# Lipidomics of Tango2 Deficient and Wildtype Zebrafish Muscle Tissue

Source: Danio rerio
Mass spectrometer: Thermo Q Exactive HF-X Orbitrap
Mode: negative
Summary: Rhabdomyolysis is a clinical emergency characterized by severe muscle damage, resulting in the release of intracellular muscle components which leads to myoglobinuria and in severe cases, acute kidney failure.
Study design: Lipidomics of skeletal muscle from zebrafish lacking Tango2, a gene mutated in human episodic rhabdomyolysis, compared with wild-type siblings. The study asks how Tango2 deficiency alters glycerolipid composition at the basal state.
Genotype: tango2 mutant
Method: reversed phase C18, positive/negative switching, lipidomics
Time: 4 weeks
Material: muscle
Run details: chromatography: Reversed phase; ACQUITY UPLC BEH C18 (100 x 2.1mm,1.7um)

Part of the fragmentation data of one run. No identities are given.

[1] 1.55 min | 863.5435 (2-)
- M (4 to 15%): 285.0907 / 1186.4479
- S (15 to 50%): 435.0179 / 650.0483 / 1313.7756
- Vs (over 50%): 217.2085

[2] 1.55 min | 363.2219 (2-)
- W (up to 4%): 51.7300 / 54.9003 / 60.7304 / 60.7335 / 71.9290 / 79.9560 / 114.6152 / 154.5128 / 216.0071 / 279.8562 / 302.9861 / 322.9911
- M (4 to 15%): 216.0332
- S (15 to 50%): 96.9592
- Vs (over 50%): 363.2217

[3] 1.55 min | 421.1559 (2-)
- M (4 to 15%): 59.6163 / 114.8706 / 142.7657 / 347.9574 / 370.9943
- S (15 to 50%): 60.7994 / 215.5151 / 301.6603
- Vs (over 50%): 215.4893

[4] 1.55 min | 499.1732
- S (15 to 50%): 69.0034 / 79.9565 / 88.9753 / 96.9590 / 118.1349 / 131.1523 / 258.1598 / 398.8257 / 478.9919
- Vs (over 50%): 68.9948 / 112.9847

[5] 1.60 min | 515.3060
- W (up to 4%): 215.8457 / 346.0713 / 384.4429
- M (4 to 15%): 215.8196
- S (15 to 50%): 96.9591
- Vs (over 50%): 515.3057

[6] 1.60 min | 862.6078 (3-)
- Vs (over 50%): 263.2338 / 435.0185 / 701.5505 / 736.7801 / 1338.7833

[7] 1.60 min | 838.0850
- S (15 to 50%): 64.9118 / 65.9208 / 130.8384 / 162.9105 / 337.3752 / 473.6900 / 628.5011 / 701.5684 / 703.5477 / 741.9675
- Vs (over 50%): 60.9232 / 838.0833

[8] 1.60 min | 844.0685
- S (15 to 50%): 66.0319 / 456.0040
- Vs (over 50%): 60.9192 / 379.6627 / 562.6356 / 613.6447 / 701.5814 / 716.3081 / 844.0755

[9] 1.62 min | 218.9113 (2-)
- M (4 to 15%): 74.0603
- S (15 to 50%): 54.6069 / 60.9243 / 60.9695 / 132.9892 / 170.9866 / 175.0369 / 177.0913 / 190.9912 / 211.5926
- Vs (over 50%): 174.9895 / 178.9928 / 198.9814 / 199.0004

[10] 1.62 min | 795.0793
- S (15 to 50%): 60.9219 / 86.0783 / 110.0773 / 213.0148 / 330.8058 / 427.7948 / 458.5359 / 465.9709 / 542.1981 / 701.4362
- Vs (over 50%): 301.7076 / 795.0792

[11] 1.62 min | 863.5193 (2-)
- M (4 to 15%): 213.0121 / 345.2636 / 649.0494 / 1529.9092
- S (15 to 50%): 367.0178 / 435.0207 / 650.0502
- Vs (over 50%): 216.9946

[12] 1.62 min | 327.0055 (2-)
- W (up to 4%): 50.1251 / 50.5721 / 59.0126 / 60.5994 / 60.6026 / 60.8810 / 68.1337 / 177.5335 / 218.1279 / 246.9984 / 266.9863 / 267.0731 / 269.8633 / 278.9869 / 309.2055 / 309.2434
- M (4 to 15%): 218.1529 / 286.9917
- S (15 to 50%): 307.0005
- Vs (over 50%): 327.0054

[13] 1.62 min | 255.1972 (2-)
- W (up to 4%): 54.7857 / 55.8670 / 60.5982 / 60.6010 / 68.9946 / 78.5375 / 87.7339 / 92.9949 / 97.0418 / 101.1996 / 110.3335 / 112.9848 / 118.7102 / 194.9874 / 206.9864 / 211.1697 / 214.9939 / 235.0003
- M (4 to 15%): 218.1278
- Vs (over 50%): 255.1970

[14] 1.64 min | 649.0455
- W (up to 4%): 50.9277 / 98.9118 / 123.0937 / 130.8436 / 213.0148 / 347.0125 / 367.0168 / 387.0253 / 521.0214 / 574.7589 / 580.0524 / 629.0436
- S (15 to 50%): 435.0233
- Vs (over 50%): 649.0462

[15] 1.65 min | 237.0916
- W (up to 4%): 80.9641 / 106.9802 / 170.9868 / 188.9962 / 193.0652 / 216.9896
- M (4 to 15%): 79.9564 / 215.2181
- Vs (over 50%): 237.0917

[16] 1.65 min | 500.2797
- W (up to 4%): 96.9591 / 112.9850 / 177.1631 / 217.8412 / 224.0699 / 296.7143 / 362.7793 / 386.1384 / 479.9979 / 481.0103
- M (4 to 15%): 59.0128 / 78.9581 / 168.0428 / 231.2119 / 242.0808
- S (15 to 50%): 215.9165
- Vs (over 50%): 275.2022

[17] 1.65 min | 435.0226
- W (up to 4%): 152.9953 / 319.3895 / 327.0076 / 347.0130 / 367.0157 / 395.0140 / 415.0191
- M (4 to 15%): 215.9137
- Vs (over 50%): 435.0233

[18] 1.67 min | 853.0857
- M (4 to 15%): 514.2341 / 694.0651
- S (15 to 50%): 213.0145 / 217.9059 / 217.9312
- Vs (over 50%): 853.0891

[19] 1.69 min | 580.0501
- W (up to 4%): 60.9223 / 60.9254 / 222.1191 / 347.0301 / 471.0224 / 472.0240 / 491.0480 / 559.0349 / 560.0468
- M (4 to 15%): 367.0355
- Vs (over 50%): 580.0502

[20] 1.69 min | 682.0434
- W (up to 4%): 90.8796 / 186.2137 / 460.4568 / 620.3119
- M (4 to 15%): 60.9230 / 92.9948 / 229.0090 / 239.0111 / 383.0317 / 650.0524
- S (15 to 50%): 143.0107 / 213.0146
- Vs (over 50%): 453.0338 / 682.0428

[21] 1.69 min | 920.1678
- M (4 to 15%): 160.9324 / 271.0483 / 449.9342
- S (15 to 50%): 335.7357 / 920.1569
- Vs (over 50%): 215.7503

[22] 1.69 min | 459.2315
- W (up to 4%): 101.9601 / 102.9003 / 169.1872 / 253.0634 / 272.0381 / 282.7714 / 290.7198 / 292.8035 / 411.0897 / 425.9876 / 438.9819
- M (4 to 15%): 78.9580
- S (15 to 50%): 191.1075 / 245.0906
- Vs (over 50%): 459.2297

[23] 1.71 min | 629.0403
- W (up to 4%): 60.9226 / 60.9258 / 88.9644 / 301.7041 / 373.8174 / 403.0649 / 501.0183 / 521.0237 / 609.0350
- Vs (over 50%): 629.0396

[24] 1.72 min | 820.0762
- M (4 to 15%): 114.1217 / 305.2368 / 793.2112
- S (15 to 50%): 219.0531 / 219.0795
- Vs (over 50%): 820.0787

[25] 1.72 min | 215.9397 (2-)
- M (4 to 15%): 73.2970 / 85.2152 / 110.7376 / 194.9945 / 236.6194
- S (15 to 50%): 60.5718 / 157.8637 / 172.9925
- Vs (over 50%): 125.8725 / 219.0590

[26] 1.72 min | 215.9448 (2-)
- M (4 to 15%): 60.5707 / 77.3516 / 86.3751 / 119.5496
- S (15 to 50%): 145.0267 / 157.8633 / 172.9931 / 219.0354 / 219.0615
- Vs (over 50%): 125.8721

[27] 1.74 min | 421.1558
- M (4 to 15%): 71.0931 / 236.7558 / 341.0028 / 360.9927 / 381.7556
- Vs (over 50%): 80.9641

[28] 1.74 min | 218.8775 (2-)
- M (4 to 15%): 109.0635
- S (15 to 50%): 58.5701 / 60.9252 / 60.9290 / 65.2299 / 103.9984 / 116.7433 / 132.9901 / 135.0246 / 152.9954 / 154.9920 / 175.0371 / 190.9922 / 196.5743 / 198.9816 / 199.0171
- Vs (over 50%): 170.9870 / 174.9894 / 178.9926 / 198.9993

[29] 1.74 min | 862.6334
- S (15 to 50%): 213.0147 / 666.3463 / 702.1459
- Vs (over 50%): 60.9194 / 702.2668

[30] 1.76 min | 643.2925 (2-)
- M (4 to 15%): 51.1500 / 60.8550 / 83.2197 / 86.6861 / 139.5057 / 160.8602 / 174.7401 / 206.5091 / 244.5268 / 283.2412
- S (15 to 50%): 78.9579 / 241.0125 / 315.0514 / 327.2349 / 643.2899
- Vs (over 50%): 152.9953 / 215.2338

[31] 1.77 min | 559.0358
- W (up to 4%): 68.9940 / 179.9030 / 539.0323
- M (4 to 15%): 215.2030 / 215.2298
- Vs (over 50%): 559.0363

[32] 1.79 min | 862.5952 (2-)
- S (15 to 50%): 60.9217 / 63.0602 / 90.8406 / 118.9534 / 190.9315 / 203.4914 / 238.5211 / 333.0691 / 339.8760 / 382.5139 / 383.6244
- Vs (over 50%): 60.9247 / 213.0137 / 325.6448 / 702.2446

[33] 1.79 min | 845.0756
- S (15 to 50%): 80.9567 / 286.1632 / 544.7957 / 608.2689 / 712.3720 / 729.2565
- Vs (over 50%): 60.9233 / 301.7066 / 702.3087 / 845.0755

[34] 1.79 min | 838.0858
- M (4 to 15%): 109.0687
- S (15 to 50%): 284.8774 / 301.7032
- Vs (over 50%): 217.7743 / 838.0804

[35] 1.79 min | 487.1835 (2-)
- M (4 to 15%): 51.1633 / 54.4263 / 60.2261 / 97.5396 / 101.2630 / 106.4560 / 119.1716 / 154.7560 / 158.9842 / 166.3723 / 266.2851
- S (15 to 50%): 60.7884 / 215.5746
- Vs (over 50%): 73.0398 / 215.5480 / 259.1067 / 487.1827

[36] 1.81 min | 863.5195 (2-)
- S (15 to 50%): 142.8612 / 363.8581 / 1561.8280
- Vs (over 50%): 164.7532 / 387.0192 / 435.0209 / 580.0510 / 701.9959

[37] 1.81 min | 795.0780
- M (4 to 15%): 60.8869 / 76.0021 / 121.9805 / 213.0140 / 513.0479 / 531.5435 / 659.5385
- S (15 to 50%): 215.1484 / 795.0833
- Vs (over 50%): 215.1221

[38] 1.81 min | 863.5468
- Vs (over 50%): 60.9189 / 60.9220 / 213.0142 / 606.1130 / 701.8931

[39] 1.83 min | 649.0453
- W (up to 4%): 212.2683 / 213.0146 / 327.8229 / 347.0094 / 367.0204 / 387.0240 / 434.0277 / 501.0110 / 539.0218 / 580.0513 / 585.0000 / 629.0389
- S (15 to 50%): 435.0227
- Vs (over 50%): 649.0460

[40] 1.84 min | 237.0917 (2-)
- W (up to 4%): 60.7423 / 60.7455 / 63.2056 / 106.9797 / 149.4566 / 186.9982 / 189.7059 / 197.0041 / 207.0809 / 215.9032 / 215.9295
- M (4 to 15%): 79.9563 / 216.9890
- Vs (over 50%): 237.0916

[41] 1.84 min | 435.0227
- W (up to 4%): 152.9951 / 215.8944 / 215.9210 / 227.0472 / 228.0521 / 306.9989 / 327.0074 / 347.0115 / 367.0178 / 374.9901 / 395.0048 / 415.0172
- Vs (over 50%): 435.0232

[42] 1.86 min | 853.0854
- M (4 to 15%): 512.6259 / 524.5322
- S (15 to 50%): 60.8911 / 213.0148 / 215.0935 / 311.1697
- Vs (over 50%): 215.1197 / 853.0884

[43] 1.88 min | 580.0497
- W (up to 4%): 78.9581 / 124.8555 / 215.2010 / 347.0329 / 439.0623 / 491.0423 / 540.0349 / 559.0364 / 560.0452
- M (4 to 15%): 215.2281 / 367.0353
- Vs (over 50%): 580.0505

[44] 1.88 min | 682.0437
- W (up to 4%): 57.0220 / 187.9851 / 237.9390 / 290.0779 / 383.0317 / 528.3274 / 547.4695 / 572.5062 / 627.9654
- M (4 to 15%): 60.9186 / 60.9220 / 229.0100 / 239.0109 / 551.4438 / 650.0538
- S (15 to 50%): 143.0106 / 213.0144 / 682.0432
- Vs (over 50%): 453.0339

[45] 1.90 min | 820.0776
- M (4 to 15%): 60.9261 / 60.9294 / 88.9726 / 357.6768
- Vs (over 50%): 215.0173 / 820.0786

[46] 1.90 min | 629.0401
- W (up to 4%): 121.0352 / 416.0247 / 481.0095 / 609.0320
- Vs (over 50%): 629.0394

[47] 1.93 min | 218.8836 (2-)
- M (4 to 15%): 57.7782 / 59.9585 / 85.8817 / 211.1277 / 220.6227
- S (15 to 50%): 60.6771 / 132.9900 / 135.0247 / 170.9873 / 175.0370 / 178.9921 / 190.9914 / 198.9813 / 199.0173 / 216.6994
- Vs (over 50%): 174.9896 / 198.9995 / 216.6744

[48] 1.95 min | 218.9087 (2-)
- M (4 to 15%): 66.4882 / 191.0139 / 194.8280
- S (15 to 50%): 60.7426 / 60.7455 / 76.9563 / 132.9902 / 170.9883 / 175.0374 / 190.9934
- Vs (over 50%): 174.9897 / 178.9925 / 198.9824 / 199.0006 / 215.9111 / 215.9379

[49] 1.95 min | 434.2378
- W (up to 4%): 53.9513 / 115.9300 / 236.2844 / 327.0062 / 371.2166 / 374.0163 / 414.0207
- M (4 to 15%): 80.9640 / 106.9796 / 124.0069 / 217.9162 / 227.0476 / 228.0514 / 347.0121
- S (15 to 50%): 79.9563
- Vs (over 50%): 434.2378

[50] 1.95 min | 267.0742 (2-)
- W (up to 4%): 92.0242 / 96.9594 / 216.9899 / 217.8973 / 217.9226 / 223.2068 / 226.9934 / 246.9999
- M (4 to 15%): 98.9549
- S (15 to 50%): 267.0742
- Vs (over 50%): 135.0305

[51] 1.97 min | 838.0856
- S (15 to 50%): 374.7058 / 383.1276 / 702.0039
- Vs (over 50%): 60.9234 / 838.0820
